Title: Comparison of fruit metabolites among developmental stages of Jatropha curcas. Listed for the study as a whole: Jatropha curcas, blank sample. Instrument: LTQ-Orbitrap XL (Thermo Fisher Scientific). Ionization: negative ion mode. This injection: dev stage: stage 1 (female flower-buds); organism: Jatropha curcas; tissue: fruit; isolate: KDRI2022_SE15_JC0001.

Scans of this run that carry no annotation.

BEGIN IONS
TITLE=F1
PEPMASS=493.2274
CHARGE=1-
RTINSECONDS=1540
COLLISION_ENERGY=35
315.2798 4
446.9632 100
END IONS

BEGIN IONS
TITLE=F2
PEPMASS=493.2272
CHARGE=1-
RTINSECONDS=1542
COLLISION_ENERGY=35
315.1653 5
446.9766 100
END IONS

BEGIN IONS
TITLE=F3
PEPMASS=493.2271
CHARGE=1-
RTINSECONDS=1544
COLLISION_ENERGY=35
315.1815 5
446.9830 100
END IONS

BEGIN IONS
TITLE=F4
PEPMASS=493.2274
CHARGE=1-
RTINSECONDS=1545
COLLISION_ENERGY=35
315.1269 5
446.9880 100
END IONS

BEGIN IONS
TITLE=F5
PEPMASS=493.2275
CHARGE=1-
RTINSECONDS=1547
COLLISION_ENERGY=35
315.2043 4
446.9907 100
END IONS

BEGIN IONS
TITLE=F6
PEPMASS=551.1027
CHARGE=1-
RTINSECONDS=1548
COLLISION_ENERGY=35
343.0112 100
491.1494 2
END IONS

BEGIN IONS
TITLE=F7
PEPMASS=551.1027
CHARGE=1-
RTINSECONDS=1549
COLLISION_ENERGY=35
343.0165 100
END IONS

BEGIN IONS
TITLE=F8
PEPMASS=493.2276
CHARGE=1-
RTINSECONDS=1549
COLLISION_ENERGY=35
315.0860 4
446.9837 100
END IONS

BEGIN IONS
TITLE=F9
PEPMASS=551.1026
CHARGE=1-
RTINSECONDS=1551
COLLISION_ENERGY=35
343.0381 100
491.0634 2
END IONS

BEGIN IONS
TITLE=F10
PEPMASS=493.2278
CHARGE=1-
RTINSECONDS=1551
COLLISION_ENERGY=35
315.1058 4
447.0229 100
END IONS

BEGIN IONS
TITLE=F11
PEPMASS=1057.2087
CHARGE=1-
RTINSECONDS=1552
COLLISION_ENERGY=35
463.3806 30
635.4120 21
647.1658 19
669.3987 27
706.0333 24
749.1702 17
827.9664 100
829.2068 38
837.4183 25
845.0857 57
895.2916 45
904.0242 27
904.8890 27
927.1691 32
937.0243 22
966.2638 21
1024.2993 17
1030.1926 17
1037.9365 16
1039.2800 17
END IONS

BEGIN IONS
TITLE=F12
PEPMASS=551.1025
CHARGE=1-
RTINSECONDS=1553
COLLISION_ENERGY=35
343.0139 100
END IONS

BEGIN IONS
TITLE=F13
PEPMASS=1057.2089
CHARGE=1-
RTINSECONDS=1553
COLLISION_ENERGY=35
397.2573 39
628.8523 21
663.9844 19
722.1727 35
722.9379 25
733.2712 25
749.0122 50
828.1974 66
829.4456 39
845.0365 56
882.2834 31
981.1780 39
994.9927 39
1025.1184 100
END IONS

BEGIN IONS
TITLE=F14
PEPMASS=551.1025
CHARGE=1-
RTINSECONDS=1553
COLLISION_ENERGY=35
343.0927 55
343.9921 100
492.0856 3
END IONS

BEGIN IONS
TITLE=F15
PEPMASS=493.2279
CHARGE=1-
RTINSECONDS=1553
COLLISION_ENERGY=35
315.1506 3
446.5109 10
447.1123 100
END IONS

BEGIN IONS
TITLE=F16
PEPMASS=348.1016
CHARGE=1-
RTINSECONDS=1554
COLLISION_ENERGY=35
207.0595 100
303.5687 11
304.1893 68
END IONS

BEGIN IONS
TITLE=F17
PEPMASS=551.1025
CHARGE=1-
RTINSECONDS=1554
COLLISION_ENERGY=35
343.0287 100
END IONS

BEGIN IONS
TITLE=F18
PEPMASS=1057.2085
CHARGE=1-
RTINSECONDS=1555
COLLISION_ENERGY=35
482.1609 38
664.3665 100
755.3867 32
823.4315 37
828.2565 58
829.2413 62
844.7094 28
845.5009 37
848.7999 49
916.2939 49
975.1257 62
1013.6172 37
1023.9399 58
1025.1371 58
1039.2637 46
END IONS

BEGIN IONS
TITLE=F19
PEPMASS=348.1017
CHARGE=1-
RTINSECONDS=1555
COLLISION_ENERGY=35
207.0491 100
304.0130 91
END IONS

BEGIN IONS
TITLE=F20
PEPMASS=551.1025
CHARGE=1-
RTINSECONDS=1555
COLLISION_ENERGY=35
343.0364 47
344.1600 100
492.1657 3
END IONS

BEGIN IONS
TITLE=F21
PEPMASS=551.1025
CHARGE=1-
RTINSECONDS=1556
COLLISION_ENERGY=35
343.0344 100
END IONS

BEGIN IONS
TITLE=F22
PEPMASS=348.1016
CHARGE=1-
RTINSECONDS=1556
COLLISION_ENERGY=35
207.0106 100
304.0196 84
END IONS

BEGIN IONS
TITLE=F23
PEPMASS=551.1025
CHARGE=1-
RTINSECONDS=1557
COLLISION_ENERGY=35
343.0097 45
344.1095 100
END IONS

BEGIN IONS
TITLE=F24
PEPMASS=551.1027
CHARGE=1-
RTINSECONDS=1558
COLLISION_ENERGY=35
343.0178 100
491.0728 2
END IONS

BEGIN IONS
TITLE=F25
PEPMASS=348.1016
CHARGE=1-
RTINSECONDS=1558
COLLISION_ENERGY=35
207.0893 100
304.0376 90
END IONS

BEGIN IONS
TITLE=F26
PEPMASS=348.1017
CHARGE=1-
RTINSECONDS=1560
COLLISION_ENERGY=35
207.1576 100
304.0431 92
END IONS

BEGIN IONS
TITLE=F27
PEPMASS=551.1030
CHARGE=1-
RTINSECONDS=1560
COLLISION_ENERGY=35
343.0131 100
END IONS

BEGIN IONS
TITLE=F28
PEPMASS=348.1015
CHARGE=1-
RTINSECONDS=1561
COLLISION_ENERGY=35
207.0409 100
304.1014 82
END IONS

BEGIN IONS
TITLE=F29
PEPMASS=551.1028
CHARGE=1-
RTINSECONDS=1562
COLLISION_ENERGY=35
343.0159 100
END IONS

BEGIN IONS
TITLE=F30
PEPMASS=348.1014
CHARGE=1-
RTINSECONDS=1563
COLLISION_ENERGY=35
207.0224 100
304.1086 86
END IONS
